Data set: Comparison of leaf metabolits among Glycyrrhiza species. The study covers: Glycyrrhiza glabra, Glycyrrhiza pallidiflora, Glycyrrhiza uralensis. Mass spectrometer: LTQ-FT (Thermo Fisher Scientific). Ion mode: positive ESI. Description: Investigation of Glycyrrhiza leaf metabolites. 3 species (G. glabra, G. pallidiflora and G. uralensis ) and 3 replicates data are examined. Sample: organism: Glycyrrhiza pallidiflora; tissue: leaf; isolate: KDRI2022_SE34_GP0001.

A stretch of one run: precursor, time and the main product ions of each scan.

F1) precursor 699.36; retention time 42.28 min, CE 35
365.15 | 6; 421.26 | 3
537.34 | 100; 538.34 | 8

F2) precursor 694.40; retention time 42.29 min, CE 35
407.49 | 21; 465.18 | 34
466.31 | 37; 469.37 | 27
481.30 | 25; 482.61 | 19
551.40 | 19; 574.42 | 20
618.15 | 48; 626.71 | 22
650.38 | 100; 659.12 | 57
676.20 | 89; 677.37 | 29

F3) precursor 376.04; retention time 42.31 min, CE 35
307.97 | 100

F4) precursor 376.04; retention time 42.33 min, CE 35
307.98 | 100

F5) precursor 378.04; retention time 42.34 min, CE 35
309.98 | 100

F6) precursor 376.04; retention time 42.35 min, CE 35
307.98 | 100

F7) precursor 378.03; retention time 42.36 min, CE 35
309.95 | 100

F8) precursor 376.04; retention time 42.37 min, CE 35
307.97 | 100

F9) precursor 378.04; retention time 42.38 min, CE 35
309.98 | 100

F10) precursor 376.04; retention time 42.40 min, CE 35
307.99 | 100

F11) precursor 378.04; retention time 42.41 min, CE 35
309.99 | 100

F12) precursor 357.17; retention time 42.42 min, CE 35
285.08 | 2; 339.15 | 100

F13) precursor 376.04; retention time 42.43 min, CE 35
307.97 | 100; 340.12 | 2
367.22 | 2

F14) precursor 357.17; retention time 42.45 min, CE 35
285.06 | 2; 339.14 | 100

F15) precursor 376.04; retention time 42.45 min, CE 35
307.96 | 100; 340.11 | 3
367.12 | 3

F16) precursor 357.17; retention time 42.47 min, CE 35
285.10 | 3; 339.15 | 100

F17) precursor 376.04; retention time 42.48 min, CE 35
308.00 | 100; 340.17 | 4
367.06 | 3

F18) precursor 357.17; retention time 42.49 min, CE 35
285.08 | 3; 339.16 | 100

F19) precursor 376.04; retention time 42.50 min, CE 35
307.98 | 100; 340.10 | 3
367.13 | 3

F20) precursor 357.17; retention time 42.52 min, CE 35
285.07 | 3; 339.17 | 100

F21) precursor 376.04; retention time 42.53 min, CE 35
307.95 | 100

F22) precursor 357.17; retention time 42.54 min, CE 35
285.13 | 3; 301.10 | 2
339.16 | 100

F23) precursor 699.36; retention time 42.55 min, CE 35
347.13 | 2; 537.34 | 100
538.45 | 8

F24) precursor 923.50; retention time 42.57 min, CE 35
405.30 | 12; 423.35 | 45
469.34 | 12; 566.98 | 26
581.42 | 42; 599.31 | 12
631.25 | 100; 695.35 | 31
725.08 | 39; 743.06 | 14
761.43 | 24; 837.49 | 7
877.64 | 8; 905.43 | 12

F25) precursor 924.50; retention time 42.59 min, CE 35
365.43 | 6; 405.34 | 25
423.33 | 100; 441.19 | 7
549.18 | 8; 566.94 | 59
581.28 | 76; 584.87 | 9
599.46 | 17; 631.38 | 6
725.08 | 95; 742.31 | 4
743.03 | 29; 761.27 | 4

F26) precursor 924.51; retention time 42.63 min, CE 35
365.30 | 6; 405.37 | 22
423.32 | 100; 441.19 | 6
549.21 | 7; 566.93 | 55
581.31 | 81; 584.96 | 8
599.27 | 20; 725.09 | 83
742.29 | 3; 743.04 | 23
760.67 | 3; 761.35 | 2

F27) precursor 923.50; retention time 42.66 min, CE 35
365.30 | 5; 405.35 | 23
423.31 | 100; 441.33 | 8
549.17 | 6; 566.90 | 54
581.28 | 76; 584.57 | 4
599.36 | 25; 631.40 | 3
695.41 | 3; 725.19 | 75
743.07 | 12; 877.36 | 3

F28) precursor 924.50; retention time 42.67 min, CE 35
405.34 | 24; 406.38 | 10
423.35 | 100; 424.36 | 41
567.05 | 46; 568.02 | 20
581.31 | 70; 582.34 | 39
599.32 | 18; 600.37 | 9
725.09 | 71; 726.13 | 37
743.08 | 22; 744.09 | 8

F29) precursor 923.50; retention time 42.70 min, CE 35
363.39 | 2; 365.40 | 8
405.38 | 24; 423.38 | 100
441.22 | 6; 549.27 | 8
566.98 | 52; 581.31 | 74
585.02 | 7; 599.35 | 22
725.02 | 68; 742.55 | 4
743.18 | 11; 760.88 | 4

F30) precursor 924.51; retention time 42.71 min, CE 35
405.34 | 24; 423.33 | 100
424.33 | 17; 441.22 | 8
566.37 | 7; 567.05 | 48
568.04 | 8; 581.34 | 78
582.35 | 15; 584.89 | 8
599.28 | 20; 725.11 | 76
726.23 | 15; 743.04 | 20

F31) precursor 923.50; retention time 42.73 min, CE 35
365.34 | 5; 404.88 | 5
405.49 | 19; 423.31 | 100
441.26 | 13; 549.15 | 6
566.48 | 10; 567.11 | 44
581.32 | 85; 584.70 | 5
599.38 | 17; 725.05 | 81
742.87 | 25; 760.85 | 5

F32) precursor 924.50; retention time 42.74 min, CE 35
365.34 | 7; 405.39 | 23
423.33 | 100; 424.37 | 23
549.09 | 8; 566.98 | 52
568.09 | 12; 581.35 | 72
582.34 | 24; 584.91 | 8
599.26 | 18; 725.10 | 69
726.13 | 22; 743.04 | 20

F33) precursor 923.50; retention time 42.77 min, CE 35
363.36 | 2; 365.42 | 5
405.43 | 25; 423.27 | 100
441.22 | 8; 549.12 | 9
566.28 | 8; 566.96 | 48
581.37 | 75; 585.20 | 4
599.18 | 17; 725.08 | 73
742.94 | 21; 760.91 | 3

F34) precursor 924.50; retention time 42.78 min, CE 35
405.37 | 24; 406.40 | 11
423.35 | 100; 424.38 | 42
567.05 | 42; 568.05 | 23
581.34 | 68; 582.35 | 39
599.26 | 17; 600.32 | 11
725.12 | 62; 726.12 | 40
743.06 | 17; 744.06 | 11

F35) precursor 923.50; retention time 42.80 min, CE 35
365.33 | 6; 405.30 | 27
423.30 | 100; 441.30 | 7
549.05 | 8; 567.02 | 50
581.29 | 79; 585.02 | 6
599.35 | 21; 725.15 | 70
743.14 | 19; 760.98 | 4

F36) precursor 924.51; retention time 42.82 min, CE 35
365.33 | 5; 405.35 | 21
423.30 | 100; 424.41 | 7
441.21 | 6; 549.22 | 7
566.96 | 51; 581.30 | 71
582.32 | 8; 584.86 | 7
599.26 | 21; 725.07 | 75
726.19 | 8; 743.03 | 21

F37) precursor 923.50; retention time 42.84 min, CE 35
365.46 | 10; 405.31 | 30
423.34 | 100; 441.31 | 4
549.10 | 10; 566.30 | 9
566.96 | 47; 581.29 | 92
585.08 | 5; 599.35 | 23
615.36 | 9; 724.37 | 10
725.21 | 61; 742.85 | 25

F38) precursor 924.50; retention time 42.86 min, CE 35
365.29 | 7; 405.33 | 24
423.30 | 100; 441.25 | 7
549.19 | 7; 566.96 | 54
581.34 | 73; 585.10 | 7
599.25 | 21; 725.05 | 75
742.46 | 5; 743.14 | 19
760.81 | 3

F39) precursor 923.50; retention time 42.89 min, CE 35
365.36 | 6; 405.41 | 21
423.40 | 100; 441.32 | 8
549.10 | 7; 566.31 | 3
567.09 | 47; 581.38 | 73
584.70 | 5; 585.30 | 3
599.23 | 20; 615.33 | 4
725.14 | 65; 743.10 | 17

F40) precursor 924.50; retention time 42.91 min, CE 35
406.45 | 19; 423.49 | 69
424.39 | 58; 567.09 | 22
567.99 | 49; 581.58 | 36
582.30 | 65; 615.33 | 28
616.33 | 25; 626.54 | 23
681.44 | 19; 726.15 | 100
743.84 | 20; 878.49 | 21

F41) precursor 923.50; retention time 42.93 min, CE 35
365.36 | 7; 405.31 | 25
423.29 | 100; 549.08 | 9
566.90 | 55; 581.43 | 75
584.92 | 11; 599.25 | 25
615.30 | 15; 711.32 | 8
725.14 | 75; 743.04 | 22
761.41 | 7; 905.33 | 9

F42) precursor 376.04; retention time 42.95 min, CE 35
307.95 | 100

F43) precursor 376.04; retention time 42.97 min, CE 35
307.95 | 100

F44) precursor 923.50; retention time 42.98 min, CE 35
405.33 | 22; 423.26 | 100
549.23 | 8; 566.93 | 39
581.38 | 76; 584.85 | 8
598.94 | 7; 599.58 | 8
615.38 | 22; 711.36 | 21
725.22 | 74; 743.01 | 19
877.10 | 8; 905.36 | 12

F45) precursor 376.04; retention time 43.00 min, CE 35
307.97 | 100

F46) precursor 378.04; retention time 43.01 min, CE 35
309.99 | 100

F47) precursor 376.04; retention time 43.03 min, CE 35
307.96 | 100

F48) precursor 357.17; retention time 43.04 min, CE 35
301.09 | 3; 339.15 | 100

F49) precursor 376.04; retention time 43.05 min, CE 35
307.98 | 100

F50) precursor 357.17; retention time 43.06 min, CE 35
301.09 | 5; 339.16 | 100

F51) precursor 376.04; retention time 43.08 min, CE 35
307.98 | 100

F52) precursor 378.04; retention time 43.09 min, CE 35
309.99 | 100

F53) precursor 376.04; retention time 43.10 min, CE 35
307.96 | 100

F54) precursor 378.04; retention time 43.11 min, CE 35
309.98 | 100

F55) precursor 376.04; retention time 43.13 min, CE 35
307.99 | 100

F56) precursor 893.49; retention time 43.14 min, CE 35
551.42 | 47; 565.38 | 16
583.32 | 55; 623.34 | 24
721.43 | 20; 765.42 | 23
777.47 | 16; 806.56 | 49
807.51 | 100; 846.70 | 21
847.54 | 39; 849.49 | 99
874.87 | 48; 875.55 | 86

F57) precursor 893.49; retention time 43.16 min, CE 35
551.35 | 35; 583.31 | 35
623.49 | 21; 695.43 | 17
705.50 | 20; 721.47 | 18
765.54 | 25; 777.51 | 18
806.53 | 24; 807.43 | 100
847.44 | 32; 849.52 | 61
874.46 | 16; 875.49 | 97

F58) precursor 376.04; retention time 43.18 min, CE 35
307.97 | 100

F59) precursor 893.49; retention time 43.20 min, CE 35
551.43 | 21; 583.30 | 29
623.45 | 17; 695.37 | 17
721.34 | 37; 749.42 | 18
765.40 | 33; 777.45 | 18
791.59 | 16; 806.57 | 22
807.41 | 100; 847.45 | 29
849.62 | 34; 875.49 | 83

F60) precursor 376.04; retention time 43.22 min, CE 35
307.96 | 100

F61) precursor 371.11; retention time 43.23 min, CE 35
315.08 | 100

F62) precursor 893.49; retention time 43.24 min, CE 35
551.32 | 36; 565.38 | 14
583.27 | 25; 601.27 | 18
695.33 | 15; 721.47 | 98
749.53 | 14; 765.44 | 26
777.40 | 20; 807.32 | 100
847.59 | 27; 849.67 | 18
874.78 | 20; 875.54 | 69

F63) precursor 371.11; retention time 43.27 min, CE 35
315.11 | 100

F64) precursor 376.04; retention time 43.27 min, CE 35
307.98 | 100

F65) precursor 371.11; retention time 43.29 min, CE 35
315.11 | 100

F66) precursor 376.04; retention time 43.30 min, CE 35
307.98 | 100

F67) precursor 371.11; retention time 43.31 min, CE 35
315.08 | 100

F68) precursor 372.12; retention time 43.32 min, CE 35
315.23 | 33; 316.10 | 100

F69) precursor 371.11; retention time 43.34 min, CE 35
315.04 | 100

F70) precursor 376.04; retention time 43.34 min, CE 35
307.97 | 100

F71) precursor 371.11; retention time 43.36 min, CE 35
315.09 | 100

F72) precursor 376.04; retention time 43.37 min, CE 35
307.98 | 100

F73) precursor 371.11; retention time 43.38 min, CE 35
315.11 | 100

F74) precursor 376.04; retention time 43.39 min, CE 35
307.96 | 100

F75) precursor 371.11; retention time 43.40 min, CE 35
315.11 | 100

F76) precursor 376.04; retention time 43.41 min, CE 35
307.97 | 100

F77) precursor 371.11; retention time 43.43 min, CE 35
315.05 | 100

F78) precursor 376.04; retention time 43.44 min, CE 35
307.97 | 100

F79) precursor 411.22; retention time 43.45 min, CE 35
337.10 | 3; 339.10 | 2
393.22 | 100

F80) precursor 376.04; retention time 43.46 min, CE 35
307.97 | 100

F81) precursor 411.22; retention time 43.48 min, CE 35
337.21 | 4; 339.19 | 3
393.23 | 100

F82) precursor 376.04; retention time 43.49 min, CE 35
307.98 | 100

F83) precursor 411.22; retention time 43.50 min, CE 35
337.18 | 3; 339.02 | 3
393.22 | 100

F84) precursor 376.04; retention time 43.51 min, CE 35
307.98 | 100

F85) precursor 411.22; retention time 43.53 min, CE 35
337.10 | 3; 339.08 | 3
393.22 | 100

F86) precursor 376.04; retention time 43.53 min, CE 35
307.95 | 100

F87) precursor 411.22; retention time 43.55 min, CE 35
337.11 | 4; 339.09 | 3
393.22 | 100

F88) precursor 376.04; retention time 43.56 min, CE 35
307.97 | 100

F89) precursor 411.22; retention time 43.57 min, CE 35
337.13 | 4; 339.05 | 2
393.23 | 100

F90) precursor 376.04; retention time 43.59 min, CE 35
307.97 | 100

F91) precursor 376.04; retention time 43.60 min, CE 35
307.98 | 100
